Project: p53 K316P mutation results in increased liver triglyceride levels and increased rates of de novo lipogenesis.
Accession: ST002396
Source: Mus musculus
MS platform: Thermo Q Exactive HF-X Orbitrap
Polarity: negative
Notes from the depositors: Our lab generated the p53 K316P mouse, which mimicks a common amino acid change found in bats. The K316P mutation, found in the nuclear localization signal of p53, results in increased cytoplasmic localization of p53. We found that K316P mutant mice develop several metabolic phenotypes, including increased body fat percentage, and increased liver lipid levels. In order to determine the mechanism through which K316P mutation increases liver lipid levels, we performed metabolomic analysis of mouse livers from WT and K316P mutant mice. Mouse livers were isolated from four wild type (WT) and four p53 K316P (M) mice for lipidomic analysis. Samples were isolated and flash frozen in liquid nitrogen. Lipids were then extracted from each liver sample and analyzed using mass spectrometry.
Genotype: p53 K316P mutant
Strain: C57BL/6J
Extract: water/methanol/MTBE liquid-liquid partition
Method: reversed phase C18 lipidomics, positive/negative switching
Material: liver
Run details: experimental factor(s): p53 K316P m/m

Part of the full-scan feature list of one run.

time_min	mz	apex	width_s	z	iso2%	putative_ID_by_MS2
10.88	840.6136	5.4e6	6	1	11
10.88	779.5806	2.3e6	5	-	-
10.90	792.5564	3.2e7	6	1	-	PE 40:5, C45H80NO8P [M-H]-
10.90	906.6245	1.9e7	6	1	-
10.90	1480.8910	1.6e7	6	1	37
10.90	764.5826	1.4e7	6	1	-
10.90	789.6139	2.6e6	6	-	-
10.90	860.5435	1.6e6	6	1	-
10.90	729.5936	1.5e6	5	-	-
10.90	673.4824	1.3e6	61	-	-
10.92	844.6087	3.5e7	6	1	26
10.92	882.6242	1.8e7	6	1	17
10.92	784.5876	1.2e7	6	1	14
10.92	822.6034	6.4e6	6	1	-
10.92	788.5468	4.3e6	18	1	-
10.92	1630.1795	2.1e6	5	1	38
10.92	1606.1786	1.6e6	6	1	-
10.94	768.5559	1.4e8	6	1	-	PE 38:3, C43H80NO8P [M-H]-
10.94	836.5436	5.4e6	8	1	-
10.94	1538.1147	3.5e6	5	-	-
10.94	1568.1659	3.0e6	5	1	-
10.94	1277.8112	2.0e6	6	1	-
10.94	1560.0988	1.4e6	9	1	-
10.96	1454.8748	4.0e7	6	1	38
10.96	1261.8166	2.4e6	7	1	-
10.98	750.5456	1.3e8	7	1	-
10.98	780.5561	4.8e7	5	1	13
10.98	776.5611	2.2e7	7	1	-
10.98	1520.1049	3.2e6	5	1	42
10.98	1550.1182	1.9e6	8	1	-
10.98	848.5448	1.7e6	8	1	-
11.00	818.5333	5.3e6	7	1	14
11.00	1251.7959	3.2e6	5	1	29
11.00	1502.0971	3.0e6	5	1	56
11.00	730.5406	2.2e6	8	1	-
11.00	1525.0835	1.6e6	5	-	-
11.03	700.5300	1.5e7	7	1	-	C39H76NO7P [M-H]-
11.03	1235.8017	3.3e6	7	1	27
11.03	816.6137	2.5e6	7	1	-
11.03	674.5147	1.6e6	5	1	-
11.07	908.6396	5.6e6	8	1	20	C50H90NO8P [M+HCOO]-
11.07	870.6246	4.2e6	7	1	-
11.07	265.1481	3.5e6	14	-	-
11.07	848.6194	1.7e6	7	1	-
11.07	293.1795	1.4e6	13	-	-
11.07	1538.1540	1.3e6	7	1	-
11.09	818.5720	2.4e7	5	1	-
11.09	752.5564	1.8e7	12	1	11
11.09	778.5764	5.7e6	7	1	-
11.09	702.5438	3.1e6	7	1	-
11.09	862.5589	2.1e6	6	-	-
11.09	1540.1673	2.0e6	6	1	34
11.09	1632.1933	1.6e6	5	1	64
11.09	810.6014	1.6e6	5	1	-
11.09	1606.1780	1.6e6	6	1	78
11.11	806.5930	6.3e7	6	1	13
11.11	794.5718	6.1e7	6	1	15
11.11	882.6241	5.5e7	6	1	18
11.11	746.5716	2.3e7	6	1	14
11.11	822.6052	1.7e7	5	1	-
11.11	756.5559	8.9e6	5	1	11
11.11	1594.2002	8.1e6	6	1	55
11.11	1670.2333	6.1e6	5	1	60
11.11	1582.1785	4.4e6	6	1	92
11.11	1556.1622	2.3e6	8	1	50
11.11	1644.2149	2.2e6	4	1	-
11.11	764.5611	1.5e6	9	1	-
11.14	832.6088	2.5e8	8	1	15
11.14	772.5873	8.8e7	8	1	12
11.14	1620.2152	1.8e7	5	1	49
11.14	726.5453	9.0e6	9	1	-
11.14	1688.2021	1.7e6	7	1	48
11.14	832.1741	1.4e6	5	1	-
11.14	218.7278	1.3e6	13	-	-
11.16	829.6457	3.6e7	12	1	16
11.16	900.5952	4.8e6	8	1	13
11.16	1617.2531	4.8e6	9	1	46
11.16	1646.2309	3.0e6	9	1	53
11.16	1185.7362	3.0e6	13	1	29
11.18	769.6238	2.4e7	11	1	13
11.18	1643.2707	3.9e6	9	1	51
11.18	885.6389	3.8e6	10	1	-
11.18	824.6173	2.7e6	10	1	-
11.18	897.6333	1.3e6	12	-	-
11.20	855.6611	5.1e7	7	1	17	SM 42:3;O2, C47H91N2O6P [M+HCOO]-
11.20	795.6397	3.4e7	7	1	12
11.20	1591.2377	1.3e6	7	1	47
11.22	803.6298	4.7e7	7	1	14
11.22	743.6084	3.6e7	7	1	11
11.22	776.5612	4.6e6	7	1	-
11.22	1669.2859	2.3e6	7	1	71
11.22	923.6480	2.1e6	8	1	-
11.22	871.6173	2.0e6	7	-	-
11.22	1614.2928	1.8e6	5	1	64
11.25	858.6244	9.8e7	8	1	17	C46H88NO8P [M+HCOO]-
11.25	798.6034	3.3e7	7	1	14
11.25	1468.8907	6.4e6	7	1	44
11.25	820.5860	4.9e6	8	1	-	C47H83NO8P-
11.25	728.5611	3.6e6	7	1	15
11.25	1673.2517	2.7e6	7	1	20
